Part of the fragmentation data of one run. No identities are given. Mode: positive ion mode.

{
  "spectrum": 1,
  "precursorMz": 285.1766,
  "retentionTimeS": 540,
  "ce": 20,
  "mz": [280.9937, 267.2033, 241.0987, 207.0979, 205.0499, 196.0759, 183.1145, 165.0514, 147.0715, 145.0997, 132.0886, 129.0750, 121.0607, 119.0836, 112.1166, 101.0680, 95.0854, 84.0430, 69.0697, 57.0688, 56.0489, 55.0540, 55.0169, 53.0387, 45.0332, 44.0232, 43.0535, 41.0397],
  "intensity": [212, 236, 200, 200, 184, 184, 188, 387, 245, 236, 184, 192, 167, 171, 220, 179, 171, 269, 999, 730, 436, 771, 192, 277, 216, 204, 265, 236]
}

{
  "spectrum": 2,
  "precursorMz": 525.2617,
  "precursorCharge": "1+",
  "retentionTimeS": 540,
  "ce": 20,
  "mz": [489.2438, 351.2470, 350.2349, 350.0528, 349.2307, 348.2126, 333.2332, 331.2189, 271.1994, 253.1892, 247.1225, 215.0720, 213.1242, 192.0452, 184.0746, 160.1201, 157.0972, 151.1076, 147.0722, 145.1004, 141.0171, 137.0933, 135.1169, 131.0101, 125.9900, 121.0985, 105.0678, 53.0425],
  "intensity": [566, 558, 353, 367, 455, 588, 330, 389, 999, 573, 375, 323, 330, 330, 389, 389, 353, 345, 323, 301, 800, 309, 411, 375, 301, 353, 367, 551]
}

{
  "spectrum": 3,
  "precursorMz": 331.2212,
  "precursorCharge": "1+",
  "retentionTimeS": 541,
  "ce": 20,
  "mz": [331.2205, 313.2125, 312.1566, 294.1543, 272.2065, 256.1726, 254.1919, 227.1794, 165.0660, 159.1140, 156.0926, 151.0729, 151.0515, 149.1283, 133.1001, 131.0823, 130.0694, 128.0587, 105.0675, 79.0524, 71.0856, 68.0578, 67.0526, 55.0527, 46.0647, 44.0565, 43.0559, 41.0369],
  "intensity": [999, 502, 223, 322, 327, 223, 204, 237, 237, 374, 265, 279, 256, 223, 322, 331, 208, 246, 455, 256, 204, 246, 312, 312, 597, 341, 265, 232]
}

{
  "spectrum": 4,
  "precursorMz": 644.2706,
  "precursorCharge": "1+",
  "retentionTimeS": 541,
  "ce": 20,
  "mz": [468.2396, 452.2398, 413.2982, 375.2409, 352.0980, 349.2328, 341.1406, 333.0331, 306.1845, 305.1807, 297.1221, 293.1805, 273.9954, 262.0241, 252.1528, 227.1757, 214.0755, 210.1104, 189.0875, 180.0982, 177.0709, 176.0677, 168.0961, 161.0433, 150.0971, 133.1179, 113.0223, 94.0352],
  "intensity": [72, 68, 80, 66, 177, 73, 101, 70, 138, 467, 66, 234, 84, 70, 82, 72, 80, 68, 99, 288, 203, 999, 73, 60, 75, 77, 89, 75]
}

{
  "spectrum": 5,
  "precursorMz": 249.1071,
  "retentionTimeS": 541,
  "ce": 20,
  "mz": [232.1298, 207.0970, 204.0988, 203.0450, 190.9856, 189.0891, 178.1262, 177.1249, 177.0986, 174.1406, 165.0679, 165.0499, 157.0996, 146.0747, 145.0601, 141.0678, 131.0843, 128.0603, 124.0812, 119.0473, 107.0557, 56.0112, 55.0534, 55.0162, 53.0382, 52.0252, 43.0217, 43.0168],
  "intensity": [284, 601, 276, 349, 235, 300, 463, 853, 325, 349, 406, 479, 227, 211, 366, 300, 317, 503, 317, 390, 463, 382, 853, 999, 422, 390, 382, 430]
}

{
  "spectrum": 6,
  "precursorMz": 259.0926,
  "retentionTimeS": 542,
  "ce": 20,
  "mz": [233.0735, 231.1465, 183.0905, 175.0842, 170.0624, 164.8703, 163.1470, 155.6595, 155.0596, 149.0287, 144.0563, 137.0570, 135.0512, 97.0267, 95.0840, 93.0685, 91.0525, 90.5981, 69.0700, 61.0393, 58.9950, 56.0570, 55.0174, 53.0388, 41.0399],
  "intensity": [254, 227, 309, 718, 572, 236, 490, 109, 372, 363, 409, 345, 418, 390, 381, 545, 545, 999, 472, 336, 291, 400, 926, 454, 536]
}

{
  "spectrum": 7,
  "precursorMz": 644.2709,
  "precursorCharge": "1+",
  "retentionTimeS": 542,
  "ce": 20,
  "mz": [630.4043, 563.2031, 471.1477, 468.2408, 466.2230, 451.3343, 427.1425, 379.2960, 356.2552, 355.2574, 352.0969, 342.1493, 341.1423, 307.2334, 307.1539, 306.1847, 305.1837, 299.1216, 295.2062, 293.1804, 285.0979, 281.1075, 226.0630, 180.1006, 178.0852, 177.0698, 176.0686, 121.0831],
  "intensity": [62, 64, 55, 111, 68, 55, 74, 54, 61, 69, 201, 72, 160, 54, 79, 82, 293, 78, 51, 262, 64, 67, 96, 172, 55, 110, 999, 75]
}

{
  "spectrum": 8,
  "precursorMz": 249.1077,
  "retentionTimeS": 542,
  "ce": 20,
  "mz": [232.0953, 231.0770, 219.1136, 203.1452, 187.0785, 178.1290, 165.0519, 153.0513, 149.1319, 148.0454, 133.0995, 132.0704, 132.0410, 131.0713, 129.0678, 115.0550, 113.0560, 107.0835, 103.0512, 97.0995, 83.0491, 70.9929, 58.0717, 58.0357, 55.0532, 55.0159, 53.0368, 41.0382],
  "intensity": [198, 272, 198, 203, 213, 247, 321, 173, 311, 282, 257, 129, 104, 237, 163, 188, 223, 163, 193, 198, 198, 203, 119, 317, 999, 257, 218, 519]
}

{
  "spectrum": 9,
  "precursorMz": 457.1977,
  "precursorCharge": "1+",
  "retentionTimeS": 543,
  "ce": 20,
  "mz": [457.1981, 283.1704, 282.1709, 281.1683, 280.1514, 205.1178, 199.1374, 173.1071, 169.0968, 157.9812, 144.0968, 121.0999, 118.0768, 95.0841, 46.0644, 43.0177],
  "intensity": [559, 73, 97, 999, 55, 46, 51, 45, 48, 53, 44, 49, 50, 42, 45, 41]
}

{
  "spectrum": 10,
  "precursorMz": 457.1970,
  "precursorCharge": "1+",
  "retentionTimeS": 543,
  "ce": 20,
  "mz": [457.1969, 282.1703, 281.1674],
  "intensity": [775, 105, 999]
}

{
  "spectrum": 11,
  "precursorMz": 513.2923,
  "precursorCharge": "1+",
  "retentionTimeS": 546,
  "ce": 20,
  "mz": [513.2906, 497.3273, 486.3472, 353.0905, 337.2150, 336.2106, 334.1924, 318.0965, 301.2122, 300.2363, 299.1987, 259.1293, 257.1868, 246.2404, 174.1308, 165.0855, 164.0353, 159.1147, 157.1070, 147.0773, 143.0832, 141.0135, 133.0978, 123.0431, 121.0990, 70.0651, 60.0806, 45.0330],
  "intensity": [999, 78, 63, 53, 99, 126, 63, 65, 59, 73, 59, 60, 55, 60, 53, 90, 86, 62, 71, 71, 57, 52, 55, 66, 85, 59, 70, 134]
}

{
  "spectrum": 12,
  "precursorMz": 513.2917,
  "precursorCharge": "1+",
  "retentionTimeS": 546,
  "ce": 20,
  "mz": [513.2909, 393.1263, 339.2273, 339.0769, 337.2163, 336.2121, 334.2039, 309.1726, 301.2371, 299.2198, 277.1319, 242.1325, 210.1453, 199.1470, 197.0786, 196.0799, 189.1628, 187.1104, 183.0607, 165.0880, 135.1154, 85.0274, 79.0525, 71.0475, 58.0635, 45.0511, 43.0547, 43.0175],
  "intensity": [999, 50, 52, 57, 69, 66, 49, 57, 59, 50, 54, 55, 49, 62, 65, 48, 68, 52, 66, 59, 84, 95, 52, 87, 66, 59, 97, 63]
}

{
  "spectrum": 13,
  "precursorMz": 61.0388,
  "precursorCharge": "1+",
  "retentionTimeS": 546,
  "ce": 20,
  "mz": [55.7173, 53.7799, 53.3497, 50.7755, 44.0494, 41.9338],
  "intensity": [161, 161, 161, 161, 999, 161]
}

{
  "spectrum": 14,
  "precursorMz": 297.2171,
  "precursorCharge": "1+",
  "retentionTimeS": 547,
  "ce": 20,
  "mz": [281.2243, 262.1310, 255.2065, 245.1131, 238.1326, 210.1357, 195.1166, 178.0896, 174.1331, 168.0477, 159.1123, 159.0791, 157.0948, 147.0747, 135.0414, 131.0828, 129.0683, 119.0850, 117.0663, 112.0371, 95.0473, 91.0549, 88.0391, 61.0369, 60.0852, 55.0546, 45.0324, 43.0177],
  "intensity": [387, 542, 658, 410, 364, 364, 364, 403, 356, 372, 426, 457, 449, 472, 457, 380, 410, 604, 403, 558, 410, 418, 395, 380, 356, 999, 480, 937]
}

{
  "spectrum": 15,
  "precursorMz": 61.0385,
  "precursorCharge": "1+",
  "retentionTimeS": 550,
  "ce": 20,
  "mz": [50.1781, 48.7050, 47.6316],
  "intensity": [999, 999, 999]
}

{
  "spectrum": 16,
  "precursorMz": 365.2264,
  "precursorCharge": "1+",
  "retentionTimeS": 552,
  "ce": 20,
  "mz": [347.2162, 329.2071, 311.1962, 299.2175, 299.1939, 283.2038, 279.2101, 251.1754, 239.1754, 229.1192, 221.0998, 209.1280, 185.0764, 163.0343, 159.1130, 157.0618, 155.0815, 153.0665, 141.0657, 134.1029, 131.0834, 123.0416, 109.0619, 107.0834, 80.0111, 55.9344, 43.0164, 42.0409],
  "intensity": [834, 979, 999, 514, 504, 766, 475, 446, 475, 495, 611, 727, 514, 485, 485, 475, 708, 621, 504, 495, 679, 485, 475, 427, 437, 475, 427, 456]
}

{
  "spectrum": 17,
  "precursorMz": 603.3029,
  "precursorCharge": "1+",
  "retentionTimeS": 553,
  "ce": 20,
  "mz": [598.5882, 471.2285, 367.2430, 366.2286, 365.2250, 349.2344, 347.2148, 332.2243, 331.2200, 314.2155, 313.2107, 302.2147, 301.2128, 295.2024, 285.2143, 283.2015, 253.1923, 213.1605, 213.1241, 207.1152, 195.1151, 181.0967, 169.0970, 157.0979, 155.0827, 147.1160, 145.0977, 61.0384],
  "intensity": [110, 167, 199, 108, 128, 111, 185, 429, 999, 254, 525, 116, 328, 175, 149, 180, 429, 129, 114, 140, 113, 162, 161, 173, 160, 113, 140, 886]
}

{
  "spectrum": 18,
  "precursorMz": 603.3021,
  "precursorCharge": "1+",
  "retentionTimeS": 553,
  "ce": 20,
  "mz": [489.2223, 367.2421, 366.2341, 365.2293, 349.2334, 347.2184, 332.2284, 331.2217, 330.2090, 319.2188, 313.2103, 312.1923, 301.2125, 296.2052, 295.2029, 285.2138, 283.2012, 255.1928, 255.1668, 253.2096, 253.1916, 225.1238, 181.0995, 159.1167, 155.0845, 62.0395, 61.0387, 41.0383],
  "intensity": [108, 239, 91, 143, 244, 278, 140, 999, 70, 159, 425, 79, 208, 201, 382, 79, 142, 76, 80, 76, 251, 74, 77, 147, 112, 74, 307, 163]
}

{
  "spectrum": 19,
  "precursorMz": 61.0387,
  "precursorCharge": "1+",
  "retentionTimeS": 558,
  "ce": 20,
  "mz": [59.2804, 51.8813, 51.5919],
  "intensity": [999, 999, 999]
}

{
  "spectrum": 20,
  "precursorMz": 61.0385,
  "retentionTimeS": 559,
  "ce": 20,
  "mz": [56.1334, 50.8719, 48.5406, 46.0419, 40.0481],
  "intensity": [999, 999, 999, 999, 999]
}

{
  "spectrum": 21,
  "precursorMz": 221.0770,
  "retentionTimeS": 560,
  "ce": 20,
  "mz": [180.0900, 177.0235, 161.0581, 145.0659, 133.0761, 129.0606, 119.0819, 116.0572, 115.0526, 99.0749, 92.0583, 79.0533, 68.0476, 55.0531, 53.0369, 50.4061, 43.0174],
  "intensity": [350, 300, 999, 460, 240, 410, 470, 649, 509, 509, 390, 400, 490, 699, 649, 200, 500]
}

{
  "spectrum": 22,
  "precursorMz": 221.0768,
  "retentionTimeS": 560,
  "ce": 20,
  "mz": [203.1416, 170.0903, 161.4187, 161.0562, 137.0586, 115.0520, 79.0535, 73.0256, 69.0688, 55.0527, 55.0167, 53.0379, 50.7643, 45.0397, 42.9990],
  "intensity": [266, 83, 291, 191, 241, 999, 383, 500, 366, 475, 400, 300, 83, 325, 75]
}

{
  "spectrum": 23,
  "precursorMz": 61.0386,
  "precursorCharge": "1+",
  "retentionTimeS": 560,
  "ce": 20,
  "mz": [57.5721, 48.4027, 43.9908, 41.3233],
  "intensity": [166, 166, 999, 166]
}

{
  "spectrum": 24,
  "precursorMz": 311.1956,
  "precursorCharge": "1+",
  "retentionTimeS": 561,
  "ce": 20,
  "mz": [311.1990, 293.1826, 253.1514, 225.1615, 201.1257, 192.0384, 184.0786, 176.1047, 169.1050, 165.0682, 159.1135, 156.9871, 155.0834, 149.0920, 146.0710, 143.0584, 115.0514, 91.0497, 84.0795, 73.0274, 67.0514, 55.0534, 55.0177, 45.0332, 44.0127, 43.0546, 43.0173, 41.0377],
  "intensity": [869, 727, 640, 966, 640, 576, 543, 510, 586, 586, 662, 543, 771, 706, 706, 652, 500, 803, 597, 771, 652, 847, 521, 999, 521, 510, 706, 478]
}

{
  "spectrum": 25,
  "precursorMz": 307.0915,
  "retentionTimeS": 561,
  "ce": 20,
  "mz": [297.6856, 286.2345, 281.1238, 280.0645, 261.1493, 253.1554, 203.0809, 202.0741, 201.0992, 190.0781, 188.0538, 184.1171, 178.0936, 176.0609, 163.1073, 156.0906, 155.0824, 150.0463, 149.0937, 146.0713, 133.0964, 115.0544, 71.0844, 59.0495, 59.0301, 44.0171, 43.0566, 43.0164],
  "intensity": [372, 400, 310, 289, 276, 310, 999, 489, 227, 296, 282, 331, 324, 393, 407, 351, 303, 282, 393, 282, 303, 289, 282, 448, 475, 372, 469, 276]
}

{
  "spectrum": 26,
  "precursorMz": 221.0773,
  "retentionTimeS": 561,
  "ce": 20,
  "mz": [157.0974, 134.4270, 115.0516, 95.0838, 81.0998, 81.0688, 69.0665, 55.0166, 45.0324, 43.0533, 41.0386],
  "intensity": [605, 79, 315, 307, 421, 447, 430, 535, 377, 342, 999]
}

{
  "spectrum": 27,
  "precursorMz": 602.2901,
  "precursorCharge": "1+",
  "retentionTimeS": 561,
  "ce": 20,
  "mz": [366.2284, 365.2268, 348.2227, 347.2155, 330.2068, 329.2067, 317.2047, 301.2162, 299.1929, 283.2411, 271.2032, 243.1603, 225.1609, 222.0930, 205.0847, 204.0830, 199.1443, 186.0729, 168.0624, 145.0984, 139.0520, 138.0527, 133.0991, 127.0369, 126.0523, 110.0581, 109.0276, 96.0432],
  "intensity": [181, 622, 92, 184, 150, 288, 97, 66, 123, 120, 64, 65, 111, 106, 72, 999, 77, 273, 146, 64, 87, 729, 159, 139, 136, 80, 96, 102]
}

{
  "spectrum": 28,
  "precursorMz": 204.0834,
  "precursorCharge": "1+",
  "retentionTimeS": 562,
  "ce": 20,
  "mz": [197.1532, 185.0695, 175.1442, 169.0658, 147.0390, 142.9744, 133.1326, 131.0481, 78.0426, 54.9637, 53.0376, 52.0365, 44.9982, 43.9253],
  "intensity": [166, 814, 500, 166, 611, 833, 166, 943, 999, 370, 888, 166, 814, 166]
}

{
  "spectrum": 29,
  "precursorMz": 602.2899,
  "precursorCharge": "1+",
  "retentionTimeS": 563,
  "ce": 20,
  "mz": [366.2270, 365.2249, 347.2171, 329.2044, 283.2352, 222.0923, 206.0895, 204.0832, 187.0774, 186.0728, 168.0623, 149.1311, 145.0687, 144.0643, 138.0521, 126.0524],
  "intensity": [53, 66, 115, 66, 57, 81, 58, 999, 70, 146, 136, 52, 44, 86, 655, 125]
}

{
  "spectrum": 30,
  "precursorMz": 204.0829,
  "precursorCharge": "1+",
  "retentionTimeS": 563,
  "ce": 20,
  "mz": [161.0517, 159.1146, 149.8775, 145.0522, 143.1164, 143.0460, 135.0108, 132.0539, 131.0461, 128.0621, 116.0584, 69.0284, 53.0002, 44.9226],
  "intensity": [263, 240, 68, 428, 428, 346, 68, 390, 999, 285, 195, 210, 376, 68]
}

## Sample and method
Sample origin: Homo sapiens
Acquired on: Bruker TIMS tof MS
Study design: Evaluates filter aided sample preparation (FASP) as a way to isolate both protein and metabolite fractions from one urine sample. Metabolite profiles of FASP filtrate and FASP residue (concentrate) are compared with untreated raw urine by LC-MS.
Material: urine
Extract: untreated raw urine
Sample: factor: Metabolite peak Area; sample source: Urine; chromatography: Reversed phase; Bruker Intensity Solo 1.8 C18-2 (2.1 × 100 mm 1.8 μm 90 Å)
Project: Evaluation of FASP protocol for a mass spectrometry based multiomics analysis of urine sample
